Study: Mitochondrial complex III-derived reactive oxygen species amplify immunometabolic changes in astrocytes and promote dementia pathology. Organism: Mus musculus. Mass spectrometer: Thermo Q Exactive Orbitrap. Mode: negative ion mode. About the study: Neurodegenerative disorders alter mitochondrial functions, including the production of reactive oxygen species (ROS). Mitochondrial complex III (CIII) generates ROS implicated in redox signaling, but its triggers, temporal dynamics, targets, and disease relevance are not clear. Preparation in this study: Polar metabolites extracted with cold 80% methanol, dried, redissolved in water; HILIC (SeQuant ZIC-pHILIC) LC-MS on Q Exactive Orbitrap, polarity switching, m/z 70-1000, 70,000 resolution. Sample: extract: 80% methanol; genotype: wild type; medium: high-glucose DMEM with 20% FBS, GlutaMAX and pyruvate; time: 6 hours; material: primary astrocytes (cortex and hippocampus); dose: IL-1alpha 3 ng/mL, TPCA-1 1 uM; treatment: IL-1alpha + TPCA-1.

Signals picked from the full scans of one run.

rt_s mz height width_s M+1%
597 131.046 7.8e5 11 -
597 245.114 4.1e5 14 13
598 283.113 6.5e5 11 -
599 161.045 6.8e6 23 -
599 155.065 3.8e6 5 -
599 71.014 2.9e6 6 -
599 212.065 5.4e5 16 -
599 132.030 4.2e5 13 -
600 367.105 2.0e7 29 14
600 366.108 5.3e6 33 -
600 74.025 1.1e6 5 -
601 136.033 1.8e6 8 16
601 375.153 7.0e5 11 14
601 115.040 5.2e5 22 -
601 127.015 5.1e5 59 -
601 271.102 4.3e5 9 -
602 118.046 6.9e5 7 -
602 307.113 5.8e5 9 13
604 315.093 1.6e6 12 -
604 75.009 5.7e5 29 -
605 298.114 5.6e7 15 11
605 135.030 4.4e7 13 -
605 323.079 1.9e6 11 -
605 74.025 1.6e6 8 -
605 306.100 7.9e5 14 13
605 322.082 4.7e5 12 -
606 118.051 1.0e8 13 0
606 154.062 9.7e7 13 7
606 88.040 1.8e7 5 -
606 334.125 1.1e7 14 -
606 101.024 6.5e6 34 -
606 119.054 4.6e6 13 2
606 71.014 3.2e6 4 5
606 155.059 1.1e6 13 -
606 72.009 9.5e5 14 -
606 331.113 6.6e5 12 -
607 89.024 1.8e7 11 4
607 130.087 1.3e6 19 -
607 116.072 1.1e6 24 -
607 124.040 1.1e6 32 -
607 112.999 8.1e5 28 -
608 378.151 3.3e7 8 15
608 88.040 2.1e7 6 4
608 200.054 1.3e6 15 7
608 125.024 9.7e5 34 -
608 116.928 6.6e5 16 -
608 118.054 5.4e5 15 10
608 154.067 5.1e5 14 -
608 95.014 4.5e5 38 -
609 179.056 4.8e7 34 7
609 89.024 1.9e7 9 3
609 119.035 1.1e7 38 5
609 245.043 1.1e7 9 6
609 113.024 9.7e6 34 7
609 161.045 8.0e6 13 7
609 239.077 7.7e6 34 9
609 143.035 6.0e6 16 8
609 242.052 5.4e6 42 7
609 71.014 3.6e6 12 5
609 268.103 2.6e6 12 10
609 131.035 2.5e6 24 -
609 547.168 2.1e6 19 26
609 149.045 2.0e6 37 6
609 87.009 1.6e6 39 -
609 335.129 1.4e6 14 -
609 287.052 1.1e6 11 10
609 277.033 1.1e6 16 8
609 85.029 9.5e5 34 9
609 154.055 6.9e5 14 -
609 236.065 6.8e5 14 7
609 320.092 6.1e5 14 18
609 190.072 5.9e5 24 -
609 546.171 5.8e5 16 -
609 460.154 4.9e5 9 22
609 154.057 4.8e5 13 -
609 300.039 4.2e5 20 -
611 221.066 2.6e6 34 -
611 165.040 1.8e6 7 -
611 155.002 1.3e6 28 -
614 288.076 2.0e7 5 10
614 167.021 1.5e7 12 5
614 108.012 1.2e7 7 2
614 194.049 6.8e5 8 -
614 285.064 4.4e5 5 -
615 124.007 3.4e6 5 -
615 190.015 1.0e6 6 -
615 239.014 5.6e5 6 -
618 335.049 1.3e6 6 8
618 124.040 9.0e5 5 8
618 165.971 5.0e5 5 -
619 215.033 1.9e8 6 7
619 98.967 1.6e6 5 -
619 134.895 1.3e6 5 -
619 292.035 9.3e5 4 -
619 347.075 7.9e5 5 14
619 217.018 4.7e5 6 -
619 130.957 4.1e5 4 -
620 319.006 2.2e6 5 13
620 283.029 1.0e6 5 -
620 318.009 5.6e5 5 -
